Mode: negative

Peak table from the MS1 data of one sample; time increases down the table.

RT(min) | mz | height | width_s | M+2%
7.45 | 530.120 | 6.7e4 | 13 | -
7.45 | 156.031 | 5.2e4 | 21 | -
7.45 | 475.072 | 5.0e4 | 15 | -
7.45 | 460.092 | 4.4e4 | 10 | -
7.45 | 246.062 | 3.6e4 | 4 | -
7.45 | 125.036 | 3.6e4 | 9 | -
7.45 | 447.095 | 3.5e4 | 13 | -
7.47 | 141.020 | 1.2e5 | 44 | -
7.47 | 471.100 | 1.1e5 | 15 | -
7.47 | 179.057 | 6.5e4 | 65 | -
7.47 | 290.052 | 6.4e4 | 27 | -
7.47 | 277.145 | 4.2e4 | 14 | -
7.47 | 493.082 | 4.2e4 | 16 | -
7.50 | 215.020 | 2.1e5 | 12 | -
7.50 | 113.024 | 1.3e5 | 36 | -
7.50 | 287.059 | 9.5e4 | 21 | -
7.50 | 404.089 | 8.4e4 | 18 | -
7.50 | 128.983 | 6.9e4 | 11 | -
7.50 | 187.073 | 6.5e4 | 12 | -
7.50 | 169.099 | 6.1e4 | 19 | -
7.50 | 146.025 | 6.0e4 | 30 | -
7.50 | 145.060 | 5.5e4 | 23 | -
7.50 | 425.095 | 5.1e4 | 11 | -
7.50 | 215.068 | 4.6e4 | 18 | -
7.50 | 479.133 | 3.8e4 | 24 | -
7.52 | 288.054 | 4.0e4 | 12 | -
7.52 | 201.041 | 2.0e5 | 24 | -
7.52 | 259.046 | 2.0e5 | 26 | -
7.52 | 243.051 | 1.9e5 | 20 | -
7.52 | 478.088 | 1.3e5 | 23 | -
7.52 | 276.073 | 7.7e4 | 20 | -
7.52 | 505.105 | 6.7e4 | 21 | -
7.52 | 484.095 | 5.3e4 | 15 | -
7.52 | 655.081 | 4.8e4 | 10 | -
7.52 | 392.048 | 4.6e4 | 26 | -
7.52 | 206.109 | 4.5e4 | 14 | -
7.52 | 443.014 | 4.4e4 | 15 | -
7.52 | 348.029 | 4.1e4 | 24 | -
7.52 | 423.041 | 3.9e4 | 6 | -
7.52 | 137.035 | 3.9e4 | 15 | -
7.52 | 83.025 | 3.8e4 | 8 | -
7.52 | 102.056 | 3.7e4 | 6 | -
7.54 | 374.079 | 1.6e5 | 12 | -
7.54 | 322.059 | 5.0e4 | 19 | -
7.54 | 457.061 | 3.8e4 | 15 | -
7.55 | 135.945 | 1.3e5 | 54 | -
7.55 | 145.020 | 6.4e4 | 6 | -
7.55 | 258.031 | 5.4e4 | 9 | -
7.55 | 490.082 | 4.8e4 | 12 | -
7.55 | 183.030 | 4.7e4 | 23 | -
7.55 | 109.041 | 4.4e4 | 7 | -
7.57 | 475.090 | 3.8e5 | 19 | -
7.57 | 106.023 | 2.8e5 | 15 | -
7.57 | 304.036 | 1.8e5 | 15 | -
7.57 | 228.013 | 1.1e5 | 20 | -
7.57 | 376.079 | 9.6e4 | 12 | -
7.57 | 276.041 | 8.6e4 | 9 | -
7.57 | 233.048 | 6.4e4 | 8 | -
7.57 | 123.902 | 6.4e4 | 6 | -
7.57 | 253.003 | 6.1e4 | 8 | -
7.57 | 220.179 | 5.1e4 | 9 | -
7.57 | 250.046 | 4.7e4 | 16 | -
7.57 | 208.993 | 4.0e4 | 8 | -
7.57 | 386.058 | 3.9e4 | 21 | -
7.57 | 269.030 | 3.9e4 | 5 | -
7.57 | 339.003 | 3.6e4 | 6 | -
7.59 | 259.027 | 1.3e5 | 17 | -
7.59 | 502.105 | 5.9e4 | 17 | -
7.59 | 354.014 | 5.6e4 | 11 | -
7.59 | 413.070 | 5.1e4 | 18 | -
7.59 | 492.081 | 3.9e4 | 20 | -
7.60 | 319.048 | 4.6e5 | 12 | -
7.60 | 218.036 | 4.4e5 | 12 | -
7.60 | 297.047 | 3.7e5 | 12 | -
7.60 | 277.038 | 2.9e5 | 17 | 42
7.60 | 248.046 | 1.4e5 | 15 | -
7.60 | 420.041 | 1.1e5 | 14 | -
7.60 | 293.033 | 1.0e5 | 15 | -
7.60 | 107.024 | 7.5e4 | 14 | -
7.60 | 145.020 | 6.3e4 | 8 | -
7.60 | 404.064 | 6.3e4 | 23 | -
7.60 | 105.016 | 5.5e4 | 12 | -
7.60 | 104.991 | 5.4e4 | 12 | -
7.60 | 149.046 | 5.1e4 | 21 | -
7.60 | 105.048 | 5.0e4 | 12 | -
7.60 | 131.016 | 4.7e4 | 9 | -
7.60 | 432.060 | 4.6e4 | 14 | -
7.62 | 134.046 | 1.4e5 | 29 | -
7.62 | 321.028 | 4.7e4 | 14 | -
7.62 | 466.102 | 4.1e4 | 14 | -
7.62 | 130.993 | 3.6e4 | 6 | -
7.64 | 420.059 | 3.8e5 | 16 | -
7.64 | 435.051 | 6.0e4 | 14 | -
7.65 | 398.059 | 4.5e5 | 24 | -
7.65 | 206.021 | 8.7e4 | 24 | -
7.65 | 206.041 | 8.0e4 | 15 | -
7.65 | 438.052 | 7.5e4 | 14 | -
7.65 | 306.036 | 7.5e4 | 16 | -
7.65 | 173.029 | 5.2e4 | 11 | -
7.65 | 217.047 | 4.5e4 | 15 | -
7.65 | 290.033 | 4.0e4 | 14 | -
7.65 | 228.994 | 3.7e4 | 20 | -
7.67 | 379.052 | 9.7e4 | 21 | -
7.67 | 87.020 | 3.4e5 | 15 | -
7.67 | 145.009 | 7.9e4 | 21 | -
7.67 | 304.049 | 5.7e4 | 15 | -
7.67 | 422.039 | 5.4e4 | 20 | -
7.67 | 440.015 | 5.3e4 | 21 | -
7.67 | 324.047 | 4.1e4 | 15 | -
7.67 | 137.105 | 3.7e4 | 9 | -
7.69 | 405.060 | 1.3e5 | 28 | -
7.69 | 387.983 | 3.6e4 | 14 | -
7.70 | 352.089 | 3.7e5 | 45 | -
7.70 | 275.041 | 2.0e5 | 18 | -
7.70 | 352.052 | 1.9e5 | 21 | -
7.70 | 416.069 | 1.6e5 | 24 | -
7.70 | 376.034 | 9.9e4 | 34 | -
7.70 | 128.983 | 7.0e4 | 11 | -
7.70 | 189.041 | 6.1e4 | 21 | -
7.70 | 419.056 | 3.7e4 | 12 | -
7.70 | 652.083 | 3.6e4 | 21 | -
7.72 | 399.062 | 6.2e4 | 14 | -
7.73 | 394.044 | 2.4e5 | 34 | -
7.73 | 360.039 | 1.1e5 | 32 | -
7.73 | 100.986 | 7.8e4 | 54 | -
7.73 | 145.020 | 7.6e4 | 20 | -
7.73 | 191.012 | 6.9e4 | 21 | -
7.73 | 295.068 | 4.3e4 | 15 | -
7.74 | 425.058 | 2.1e5 | 17 | -
7.75 | 438.070 | 1.4e5 | 21 | -
7.75 | 358.040 | 7.2e4 | 17 | -
7.75 | 157.051 | 3.9e4 | 6 | -
7.75 | 112.999 | 3.9e4 | 9 | -
7.75 | 358.016 | 3.8e4 | 5 | -
7.75 | 100.041 | 3.8e4 | 15 | -
7.77 | 439.090 | 1.4e5 | 41 | -
7.78 | 336.058 | 5.6e4 | 21 | -
7.78 | 129.024 | 5.3e4 | 18 | -
7.78 | 245.044 | 5.1e4 | 12 | -
7.78 | 101.036 | 4.7e4 | 11 | -
7.78 | 310.005 | 3.6e4 | 18 | -
7.80 | 144.007 | 4.6e5 | 45 | -
7.80 | 144.031 | 4.4e5 | 51 | -
7.80 | 382.064 | 1.5e5 | 26 | -
7.80 | 145.021 | 8.9e4 | 9 | -
7.80 | 253.093 | 8.2e4 | 14 | -
7.80 | 127.040 | 6.3e4 | 23 | -
7.80 | 153.031 | 5.9e4 | 14 | -
7.80 | 342.045 | 4.3e4 | 12 | -
7.80 | 125.036 | 3.7e4 | 8 | -
7.82 | 423.042 | 4.4e4 | 21 | -
7.83 | 422.076 | 2.5e5 | 27 | -
7.83 | 441.090 | 1.1e5 | 45 | -
7.83 | 403.062 | 6.4e4 | 19 | -
7.83 | 123.902 | 6.4e4 | 23 | -
7.83 | 390.982 | 6.3e4 | 13 | -
7.83 | 157.087 | 6.2e4 | 17 | -
7.83 | 426.058 | 6.1e4 | 34 | -
7.83 | 156.030 | 4.8e4 | 11 | -
7.83 | 129.059 | 4.1e4 | 8 | -
7.83 | 151.997 | 3.7e4 | 8 | -
7.85 | 272.089 | 1.1e5 | 16 | -
7.85 | 470.105 | 2.4e5 | 12 | -
7.85 | 147.019 | 1.5e5 | 60 | -
7.85 | 229.036 | 1.1e5 | 8 | -
7.85 | 189.052 | 7.4e4 | 50 | -
7.85 | 145.009 | 7.4e4 | 11 | -
7.85 | 112.040 | 4.7e4 | 20 | -
7.85 | 377.074 | 4.3e4 | 11 | -
7.85 | 118.023 | 3.7e4 | 6 | -
7.88 | 165.020 | 2.9e5 | 48 | -
7.88 | 128.983 | 2.2e5 | 9 | -
7.88 | 308.063 | 9.5e4 | 14 | -
7.88 | 103.999 | 6.6e4 | 33 | -
7.88 | 137.941 | 5.8e4 | 29 | -
7.88 | 93.035 | 5.8e4 | 18 | -
7.88 | 164.057 | 4.7e4 | 11 | -
7.90 | 376.101 | 3.4e5 | 19 | -
7.90 | 408.060 | 2.3e5 | 23 | -
7.90 | 331.050 | 8.8e4 | 20 | -
7.90 | 211.035 | 6.5e4 | 15 | -
7.90 | 141.031 | 5.7e4 | 17 | -
7.90 | 275.089 | 5.1e4 | 21 | -
7.90 | 332.063 | 4.2e4 | 14 | -
7.90 | 420.119 | 3.6e4 | 8 | -
7.90 | 109.041 | 3.6e4 | 6 | -
7.92 | 468.105 | 3.2e5 | 15 | -
7.92 | 397.044 | 1.4e5 | 13 | -
7.92 | 410.047 | 8.3e4 | 26 | -
7.93 | 191.039 | 1.6e5 | 32 | -
7.93 | 426.071 | 1.3e5 | 15 | -
7.93 | 387.019 | 1.3e5 | 15 | -
7.93 | 172.997 | 1.2e5 | 6 | -
7.93 | 95.980 | 1.1e5 | 41 | -
7.93 | 372.972 | 1.0e5 | 15 | -
7.93 | 443.067 | 9.1e4 | 23 | -
7.93 | 81.046 | 8.8e4 | 38 | -
7.93 | 288.976 | 8.7e4 | 16 | -
7.93 | 423.040 | 8.0e4 | 24 | -
7.93 | 191.028 | 7.1e4 | 18 | -
